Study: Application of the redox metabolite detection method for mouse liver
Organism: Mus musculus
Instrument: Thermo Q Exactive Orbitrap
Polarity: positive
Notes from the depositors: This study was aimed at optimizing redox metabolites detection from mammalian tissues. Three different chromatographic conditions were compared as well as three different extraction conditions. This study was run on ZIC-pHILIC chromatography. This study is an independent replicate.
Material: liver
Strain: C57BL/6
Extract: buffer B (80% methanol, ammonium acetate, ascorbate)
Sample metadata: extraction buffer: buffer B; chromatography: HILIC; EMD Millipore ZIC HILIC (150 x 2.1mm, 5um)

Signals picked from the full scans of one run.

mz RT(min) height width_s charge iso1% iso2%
477.325 0.12 3.3e4 17 - - -
115.075 0.19 3.1e4 15 - - -
168.946 0.19 2.8e4 12 - - -
136.076 0.22 2.6e4 12 - - -
384.310 0.24 4.7e4 8 - - -
264.253 0.27 2.9e4 44 - - -
406.389 0.27 2.4e4 12 - - -
357.283 0.29 4.2e4 11 - - -
741.678 0.29 2.7e4 12 - - -
138.091 0.32 3.4e4 9 - - -
362.369 0.32 3.0e4 33 - - -
389.397 0.32 2.9e4 17 - - -
378.260 0.32 2.8e4 44 - - -
126.091 0.32 2.8e4 11 - - -
445.332 0.37 3.4e4 21 - - -
411.179 0.37 3.3e4 33 - - -
169.086 0.37 2.2e4 11 - - -
312.228 0.39 3.5e4 29 - - -
173.154 0.39 3.5e4 6 - - -
428.337 0.39 3.4e4 92 - - -
287.221 0.39 2.9e4 9 - - -
369.351 0.44 3.3e4 18 - - -
173.119 0.47 3.9e4 84 - - -
629.553 0.47 3.2e4 44 - - -
357.283 0.49 3.2e4 15 - - -
81.045 0.49 2.8e4 9 - - -
108.044 0.49 2.8e4 11 - - -
127.075 0.49 2.7e4 14 - - -
313.366 0.52 2.2e4 27 - - -
241.154 0.54 4.1e4 75 - - -
588.446 0.54 3.8e4 78 - - -
769.709 0.54 3.5e4 59 - - -
169.122 0.54 3.5e4 72 - - -
317.149 0.54 3.4e4 26 - - -
346.310 0.54 3.2e4 12 - - -
767.693 0.54 2.9e4 11 - - -
205.137 0.54 2.9e4 29 - - -
195.186 0.54 2.7e4 8 - - -
114.055 0.54 2.6e4 14 - - -
168.946 0.57 3.6e4 69 - - -
436.399 0.57 3.1e4 17 - - -
155.047 0.57 3.0e4 11 - - -
109.101 0.57 2.9e4 48 - - -
115.075 0.57 2.9e4 14 - - -
79.021 0.57 2.3e4 15 - - -
758.220 0.59 3.8e4 74 - - -
151.012 0.59 3.2e4 23 - - -
217.107 0.59 2.4e4 18 - - -
139.018 0.62 4.5e4 93 - - -
450.369 0.62 3.3e4 30 - - -
198.112 0.64 3.5e4 32 - - -
118.068 0.64 3.5e4 78 - - -
118.065 0.64 2.3e4 29 - - -
74.080 0.67 1.1e5 33 - - -
139.075 0.67 3.2e4 12 - - -
141.066 0.67 3.1e4 36 - - -
235.180 0.67 2.9e4 33 - - -
220.199 0.67 2.8e4 18 - - -
860.767 0.67 2.5e4 17 - - -
516.389 0.67 2.3e4 11 - - -
220.182 0.69 4.2e4 83 - - -
107.967 0.69 2.7e4 12 - - -
183.102 0.72 2.7e4 18 - - -
111.055 0.72 2.4e4 26 - - -
464.143 0.72 2.0e4 9 - - -
135.080 0.74 3.0e4 41 - - -
188.130 0.79 4.0e4 35 - - -
173.154 0.79 2.7e4 27 - - -
108.044 0.79 2.3e4 12 - - -
193.159 0.79 2.1e4 14 - - -
196.126 0.82 2.2e4 15 - - -
224.185 0.82 2.0e4 12 - - -
158.190 0.84 3.2e4 41 - - -
411.179 0.84 2.9e4 27 - - -
153.102 0.84 2.1e4 14 - - -
115.075 0.87 3.9e4 17 - - -
138.055 0.87 2.9e4 20 - - -
143.107 0.87 2.8e4 32 - - -
898.782 0.87 2.7e4 20 - - -
211.169 0.87 2.6e4 15 - - -
356.222 0.87 2.6e4 20 - - -
123.080 0.87 2.3e4 26 - - -
250.051 0.87 2.2e4 12 - - -
146.081 0.89 3.2e4 66 - - -
155.118 0.89 3.1e4 56 - - -
287.221 0.89 2.4e4 8 - - -
220.178 0.92 2.8e4 27 - - -
417.376 0.97 3.1e4 62 - - -
436.399 0.97 2.5e4 12 - - -
122.096 0.97 2.2e4 9 - - -
614.482 1.00 4.2e4 45 - - -
847.756 1.00 3.4e4 21 - - -
346.310 1.00 3.4e4 51 - - -
741.679 1.00 3.0e4 45 - - -
280.162 1.00 2.9e4 6 - - -
217.107 1.00 2.5e4 11 - - -
194.175 1.00 2.4e4 15 - - -
400.305 1.02 4.2e4 90 - - -
432.388 1.02 3.6e4 26 - - -
130.164 1.02 2.5e4 24 - - -
332.999 1.02 2.2e4 15 - - -
181.122 1.02 2.2e4 17 - - -
184.920 1.05 2.7e4 17 - - -
122.060 1.05 2.5e4 36 - - -
629.553 1.07 3.8e4 24 - - -
738.659 1.07 3.7e4 81 - - -
436.304 1.07 3.2e4 36 - - -
384.310 1.07 2.7e4 51 - - -
478.389 1.07 2.6e4 45 - - -
107.967 1.07 2.4e4 14 - - -
289.273 1.10 3.2e4 56 - - -
516.389 1.10 2.9e4 17 - - -
461.272 1.10 2.6e4 14 - - -
87.044 1.10 2.1e4 14 - - -
88.022 1.12 3.0e4 14 - - -
392.168 1.12 2.6e4 9 - - -
356.221 1.12 2.4e4 9 - - -
114.055 1.15 2.2e4 11 - - -
337.296 1.17 4.0e4 84 - - -
183.102 1.17 3.0e4 24 - - -
172.141 1.17 2.5e4 24 - - -
146.165 1.20 4.2e4 44 - - -
173.154 1.20 3.1e4 14 - - -
154.086 1.20 2.9e4 44 - - -
535.265 1.20 2.7e4 44 - - -
783.725 1.20 2.4e4 14 - - -
236.113 1.20 2.2e4 38 - - -
432.238 1.22 3.6e4 45 - - -
464.144 1.22 2.6e4 26 - - -
135.080 1.22 2.3e4 9 - - -
159.157 1.25 4.1e4 97 - - -
780.706 1.25 3.6e4 56 - - -
333.300 1.25 2.8e4 12 - - -
888.799 1.25 2.8e4 59 - - -
360.311 1.25 2.7e4 39 - - -
685.202 1.25 2.7e4 17 - - -
294.264 1.25 2.4e4 39 - - -
124.059 1.25 2.0e4 9 - - -
445.332 1.27 3.4e4 44 - - -
151.012 1.27 3.1e4 39 - - -
713.647 1.27 3.0e4 57 - - -
362.210 1.27 2.7e4 23 - - -
74.114 1.30 5.6e4 32 - - -
138.091 1.30 3.1e4 60 - - -
287.221 1.30 2.8e4 33 - - -
124.112 1.30 2.3e4 21 - - -
273.253 1.32 5.0e4 89 - - -
305.268 1.32 4.6e4 98 - - -
121.040 1.32 4.0e4 59 - - -
356.222 1.32 3.1e4 24 - - -
417.040 1.32 2.9e4 47 - - -
211.169 1.32 2.3e4 18 - - -
388.212 1.32 2.1e4 18 - - -
404.236 1.32 2.0e4 21 - - -
142.086 1.35 3.4e4 30 - - -
445.120 1.35 3.3e4 18 - - -
432.387 1.35 3.1e4 20 - - -
540.447 1.35 3.1e4 18 - - -
891.818 1.35 3.0e4 33 - - -
392.373 1.35 2.9e4 44 - - -
450.369 1.35 2.9e4 32 - - -
600.467 1.35 2.8e4 14 - - -
205.137 1.35 2.8e4 50 - - -
471.105 1.35 2.6e4 21 - - -
194.175 1.35 2.5e4 15 - - -
127.112 1.35 2.2e4 14 - - -
272.258 1.35 1.9e4 17 - - -
141.091 1.37 3.2e4 62 - - -
188.176 1.37 3.2e4 42 - - -
195.088 1.37 3.1e4 47 - - -
143.107 1.37 3.1e4 23 - - -
84.044 1.37 2.8e4 45 - - -
317.149 1.37 2.7e4 36 - - -
74.100 1.40 7.6e4 30 - - -
184.920 1.40 3.5e4 21 - - -
240.142 1.40 3.2e4 18 - - -
158.118 1.40 2.5e4 15 - - -
169.086 1.40 2.2e4 14 - - -
357.282 1.42 3.9e4 35 - - -
309.227 1.42 3.8e4 65 - - -
280.105 1.42 2.9e4 51 - - -
109.101 1.42 2.7e4 15 - - -
123.117 1.42 2.6e4 29 - - -
116.016 1.47 2.5e4 6 - - -
157.122 1.47 2.3e4 15 - - -
279.180 1.47 2.2e4 11 - - -
125.096 1.47 2.2e4 11 - - -
215.102 1.50 3.3e4 15 - - -
220.177 1.50 2.5e4 21 - - -
415.042 1.52 4.5e4 97 - - -
665.465 1.52 3.5e4 42 - - -
225.196 1.52 3.4e4 68 - - -
289.273 1.52 3.2e4 23 - - -
139.075 1.52 2.8e4 15 - - -
266.914 1.52 2.7e4 23 - - -
131.086 1.52 2.5e4 9 - - -
282.888 1.52 2.1e4 12 - - -
358.980 1.55 2.9e4 23 - - -
332.005 1.55 2.8e4 21 - - -
164.067 1.55 2.1e4 12 - - -
437.345 1.57 1.0e5 101 - - -
168.123 1.57 3.6e4 72 - - -
198.113 1.57 3.2e4 27 - - -
658.509 1.57 2.9e4 11 - - -
612.181 1.57 2.7e4 26 - - -
411.179 1.57 2.7e4 21 - - -
79.021 1.57 1.9e4 12 - - -
141.066 1.60 3.2e4 8 - - -
158.190 1.60 3.2e4 27 - - -
208.118 1.60 2.9e4 14 - - -
138.055 1.60 2.4e4 18 - - -
123.080 1.60 2.1e4 8 - - -
102.055 1.62 2.6e4 15 - - -
154.086 1.65 2.5e4 17 - - -
400.254 1.70 4.6e4 77 - - -
928.589 1.75 1.3e5 9 - - -
313.273 1.75 1.1e5 13 - - -
880.587 1.77 1.7e5 7 - - -
835.531 1.77 1.6e5 6 - - -
852.556 1.77 1.5e5 7 - - -
651.533 1.77 1.5e5 6 - - -
623.501 1.77 1.2e5 12 - - -
538.519 1.77 1.1e5 10 - - -
339.311 1.77 9.0e4 35 - - -
748.526 1.80 1.2e5 13 - - -
429.372 1.80 9.7e4 6 - - -
87.837 1.80 7.6e4 6 - - -
800.578 1.82 1.5e5 18 - - -
816.573 1.82 1.5e5 19 - - -
684.201 1.82 1.4e5 16 - - -
628.193 1.82 1.4e5 9 - - -
750.540 1.82 1.4e5 19 - - -
748.578 1.82 1.1e5 18 - - -
840.642 1.82 1.0e5 15 - - -
82.278 1.82 9.7e4 13 - - -
92.619 1.82 9.5e4 13 - - -
85.056 1.82 9.1e4 13 - - -
85.058 1.85 1.1e5 18 - - -
84.171 1.85 1.0e5 15 - - -
81.393 1.85 1.0e5 21 - - -
84.732 1.85 1.0e5 13 - - -
297.082 1.85 9.8e4 6 - - -
85.169 1.85 9.4e4 7 - - -
201.641 1.85 9.3e4 10 - - -
85.170 1.85 9.0e4 9 - - -
89.393 1.85 8.5e4 10 - - -
195.641 1.85 6.8e4 12 - - -
85.506 1.85 6.3e4 10 - - -
846.546 1.87 1.7e5 12 - - -
862.626 1.87 1.6e5 16 1 82 -
774.562 1.87 1.6e5 15 - - -
371.101 1.87 1.5e5 10 - - -
796.618 1.87 1.4e5 19 - - -
802.537 1.87 1.1e5 7 - - -
85.393 1.87 1.1e5 19 - - -
85.394 1.87 1.0e5 21 - - -
89.394 1.87 9.3e4 10 - - -
752.518 1.87 7.0e4 21 - - -
326.378 1.87 6.3e4 21 - - -
90.289 1.87 6.2e4 9 - - -
724.526 1.90 1.7e5 16 1 53 -
86.726 1.90 1.7e5 13 - - -
92.844 1.90 1.3e5 15 - - -
189.641 1.90 1.3e5 15 - - -
844.526 1.90 1.2e5 15 - - -
720.588 1.90 1.1e5 25 - - -
92.843 1.90 1.1e5 19 - - -
92.620 1.90 1.1e5 12 - - -
84.730 1.90 1.0e5 13 - - -
81.617 1.90 8.2e4 18 - - -
87.623 1.90 6.1e4 10 - - -
870.545 1.92 1.7e5 12 - - -
801.618 1.92 1.6e5 21 - - -
650.438 1.92 1.5e5 15 - - -
81.394 1.92 1.2e5 24 - - -
89.952 1.92 1.0e5 13 - - -
74.094 1.95 1.1e5 22 - - -
98.984 1.95 1.1e5 27 - - -
317.210 1.95 8.1e4 7 - - -
701.558 1.95 8.0e4 18 - - -
824.614 1.97 1.3e5 16 - - -
374.062 1.97 8.7e4 12 - - -
636.386 2.00 1.0e5 9 - - -
270.229 2.02 1.0e5 24 - - -
418.315 2.02 7.2e4 7 - - -
550.387 2.05 1.5e5 9 - - -
570.354 2.05 1.2e5 15 - - -
601.334 2.05 1.1e5 15 - - -
456.404 2.05 1.1e5 15 - - -
452.373 2.05 9.7e4 12 - - -
192.168 2.05 9.5e4 15 - - -
744.587 2.05 7.5e4 10 - - -
239.148 2.05 7.4e4 12 - - -
580.360 2.07 1.6e5 13 - - -
303.231 2.07 1.3e5 10 - - -
527.296 2.07 9.9e4 12 - - -
198.040 2.07 9.7e4 7 - - -
312.362 2.07 8.8e4 51 - - -
213.098 2.07 7.7e4 19 - - -
542.323 2.10 1.6e5 16 - - -
482.294 2.10 1.4e5 15 - - -
330.008 2.10 8.5e4 18 - - -
215.158 2.10 5.1e4 13 - - -
815.692 2.12 1.6e5 28 1 33 -
538.386 2.12 1.1e5 21 - - -
251.121 2.12 7.6e4 10 - - -
398.326 2.15 1.7e5 15 - - -
531.309 2.15 1.6e5 15 - - -
219.122 2.15 1.4e5 6 - - -
478.292 2.15 1.4e5 16 - - -
394.352 2.15 1.0e5 79 - - -
200.184 2.15 7.8e4 12 - - -
799.667 2.15 6.6e4 13 - - -
74.099 2.17 1.5e5 7 - - -
248.076 2.17 1.3e5 9 - - -
240.195 2.17 1.0e5 13 - - -
89.842 2.17 9.5e4 13 - - -
236.149 2.17 7.7e4 6 - - -
534.295 2.20 1.7e5 10 - - -
372.310 2.20 1.1e5 9 - - -
664.461 2.20 1.1e5 40 - - -
145.170 2.20 7.6e4 51 - - -
152.026 2.22 1.6e5 12 - - -
588.446 2.22 5.5e4 16 - - -
91.769 2.22 5.5e4 9 - - -
128.062 2.25 1.5e5 13 - - -
403.305 2.25 1.4e5 10 - - -
75.093 2.25 8.6e4 66 - - -
239.120 2.25 8.3e4 12 - - -
250.086 2.25 7.0e4 9 - - -
168.039 2.27 1.6e5 19 - - -
221.092 2.27 1.5e5 13 - - -
343.295 2.27 1.2e5 12 - - -
116.062 2.27 1.1e5 15 - - -
465.376 2.27 1.1e5 28 - - -
191.043 2.27 1.0e5 13 - - -
236.094 2.27 9.5e4 12 - - -
214.180 2.27 8.5e4 22 - - -
400.254 2.27 8.3e4 36 - - -
151.031 2.30 1.4e5 18 - - -
227.078 2.30 1.4e5 15 - - -
208.070 2.30 1.3e5 15 - - -
165.028 2.30 1.2e5 18 - - -
141.010 2.30 1.1e5 9 - - -
254.058 2.30 1.0e5 6 - - -
129.070 2.30 8.9e4 16 - - -
167.007 2.30 8.0e4 13 - - -
248.083 2.30 7.8e4 7 - - -
267.116 2.32 1.2e5 12 - - -
820.523 2.32 9.9e4 37 - - -
722.475 2.32 8.9e4 6 - - -
388.254 2.32 8.2e4 6 - - -
136.105 2.35 1.0e5 24 - - -
73.065 2.35 9.9e4 28 - - -
462.267 2.35 9.5e4 9 - - -
282.278 2.35 7.1e4 7 - - -
538.163 2.35 7.0e4 41 - - -
380.337 2.35 6.7e4 238 - - -
101.096 2.35 6.0e4 54 - - -
413.147 2.35 5.9e4 6 - - -
493.408 2.35 5.5e4 200 - - -
192.138 2.37 1.4e5 33 - - -
344.227 2.37 1.1e5 6 - - -
482.405 2.37 1.1e5 45 - - -
209.064 2.37 1.1e5 10 - - -
327.253 2.37 8.0e4 47 - - -
424.363 2.37 7.2e4 298 - - -
836.542 2.39 1.2e5 12 - - -
718.534 2.39 7.6e4 9 - - -
316.248 2.39 7.2e4 6 - - -
130.050 2.39 7.0e4 12 - - -
142.123 2.39 6.2e4 69 - - -
172.133 2.42 1.7e5 12 - - -
230.139 2.42 1.3e5 6 - - -
300.201 2.42 1.3e5 6 - - -
205.086 2.42 8.6e4 375 - - -
374.062 2.42 8.5e4 214 - - -
364.342 2.42 6.0e4 78 - - -
432.122 2.44 1.7e5 6 - - -
181.079 2.44 1.6e5 13 - - -
284.206 2.44 1.5e5 6 - - -
800.614 2.44 5.7e4 13 - - -
101.060 2.44 4.4e4 13 - - -
244.081 2.47 1.2e5 9 - - -
203.055 2.47 9.2e4 10 - - -
166.097 2.47 7.2e4 15 - - -
577.413 2.47 5.7e4 15 - - -
235.100 2.47 5.2e4 9 - - -
139.050 2.47 5.0e4 9 - - -
211.180 2.49 1.6e5 78 - - -
416.147 2.49 1.5e5 10 - - -
386.136 2.49 7.1e4 14 - - -
228.096 2.49 4.8e4 7 - - -
177.046 2.52 1.6e5 15 - - -
798.539 2.52 1.5e5 34 1 50 -
431.384 2.52 1.0e5 214 - - -
123.040 2.52 6.3e4 44 - - -
184.181 2.52 5.7e4 87 - - -
177.112 2.52 5.0e4 9 - - -
489.360 2.52 4.7e4 197 - - -
